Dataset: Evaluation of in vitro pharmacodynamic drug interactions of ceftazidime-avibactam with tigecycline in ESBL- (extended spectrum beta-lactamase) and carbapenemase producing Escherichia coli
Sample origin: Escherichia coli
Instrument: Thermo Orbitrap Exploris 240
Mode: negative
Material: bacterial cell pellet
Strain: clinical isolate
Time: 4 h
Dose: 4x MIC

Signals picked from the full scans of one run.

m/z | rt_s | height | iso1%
191.0199 | 840 | 8.1e5 | 9
155.0019 | 840 | 7.2e5 | -
83.0251 | 840 | 5.6e5 | -
205.0355 | 840 | 2.1e5 | -
489.0931 | 840 | 2.1e5 | -
263.4754 | 840 | 1.6e5 | -
386.1214 | 840 | 1.5e5 | 16
115.0038 | 840 | 1.2e5 | -
236.9881 | 841 | 2.3e5 | -
341.1470 | 842 | 1.9e5 | 16
433.1320 | 842 | 1.4e5 | 16
449.1060 | 842 | 1.3e5 | 20
344.1467 | 842 | 1.1e5 | 20
527.9704 | 842 | 9.1e4 | -
155.0019 | 844 | 7.1e5 | -
236.9529 | 844 | 4.0e5 | 3
192.9115 | 844 | 1.1e5 | -
61.0181 | 845 | 2.0e6 | -
73.0295 | 845 | 4.6e5 | -
402.0114 | 847 | 1.6e6 | 10
272.8833 | 847 | 3.8e5 | -
195.9060 | 847 | 3.2e5 | 10
96.9697 | 847 | 2.5e5 | -
208.9347 | 847 | 5.3e5 | -
116.9286 | 847 | 4.9e5 | -
235.9537 | 847 | 2.4e5 | -
423.9934 | 847 | 1.5e5 | 12
273.8832 | 847 | 8.0e4 | 13
133.0143 | 848 | 2.1e6 | -
210.9318 | 848 | 2.2e5 | -
275.0886 | 848 | 1.9e5 | 15
288.9090 | 848 | 8.1e4 | -
106.0412 | 849 | 1.7e5 | -
61.0181 | 850 | 2.0e6 | -
156.9910 | 850 | 3.5e5 | -
313.9311 | 850 | 2.4e5 | -
286.9120 | 850 | 1.8e5 | -
604.0697 | 852 | 6.7e5 | 18
620.0532 | 852 | 3.6e5 | 19
146.9661 | 853 | 3.4e5 | -
309.5233 | 853 | 8.0e4 | 26
402.9953 | 853 | 7.8e4 | 11
178.1213 | 854 | 4.7e5 | -
179.1187 | 854 | 7.7e4 | -
261.1276 | 855 | 3.5e5 | -
106.0411 | 855 | 3.0e5 | -
146.9660 | 856 | 3.6e5 | -
359.2568 | 856 | 2.2e5 | -
533.3678 | 856 | 1.4e5 | -
375.2186 | 856 | 1.3e5 | -
575.3646 | 856 | 1.2e5 | -
277.1015 | 856 | 1.2e5 | -
569.3445 | 856 | 9.8e4 | -
61.0181 | 857 | 2.0e6 | -
178.1213 | 857 | 5.8e5 | -
180.1216 | 857 | 1.7e5 | -
539.3880 | 857 | 1.5e5 | -
397.2126 | 857 | 7.9e4 | -
136.0995 | 857 | 7.3e5 | -
381.2388 | 857 | 2.2e5 | -
162.0981 | 857 | 2.0e5 | -
131.0827 | 857 | 1.9e5 | 6
395.2335 | 857 | 1.0e5 | -
353.2366 | 857 | 9.2e4 | -
742.0676 | 858 | 5.4e5 | 25
160.0825 | 858 | 1.0e5 | -
196.9944 | 859 | 2.7e5 | -
255.1076 | 859 | 1.0e5 | 15
184.9858 | 861 | 4.0e5 | 5
179.0383 | 861 | 1.9e5 | -
237.0832 | 861 | 1.1e5 | -
264.1022 | 861 | 8.6e4 | -
156.9910 | 862 | 3.4e5 | -
65.0146 | 866 | 2.9e5 | 4
91.0302 | 866 | 1.0e5 | -
61.0182 | 866 | 2.0e6 | -
146.9661 | 866 | 6.7e5 | -
83.0251 | 867 | 5.0e5 | -
444.0564 | 867 | 1.2e5 | 15
61.0182 | 869 | 1.9e6 | -
83.0252 | 869 | 5.3e5 | -
141.0170 | 870 | 1.9e6 | -
156.9910 | 872 | 3.5e5 | -
61.0181 | 872 | 2.0e6 | -
305.0689 | 874 | 3.4e5 | 21
106.0412 | 874 | 3.1e5 | -
611.1443 | 874 | 2.7e5 | 28
65.0146 | 874 | 2.3e5 | -
195.9060 | 875 | 3.6e5 | 9
272.8833 | 875 | 3.5e5 | -
205.0355 | 875 | 1.5e5 | 9
166.9752 | 875 | 6.5e5 | 3
78.9591 | 875 | 4.8e5 | -
191.0199 | 875 | 3.0e5 | 7
244.9525 | 875 | 1.1e5 | -
192.9115 | 875 | 1.1e5 | -
228.0515 | 875 | 1.0e5 | -
273.8832 | 875 | 7.8e4 | -
442.0174 | 876 | 1.0e6 | 11
246.0620 | 876 | 2.0e5 | 13
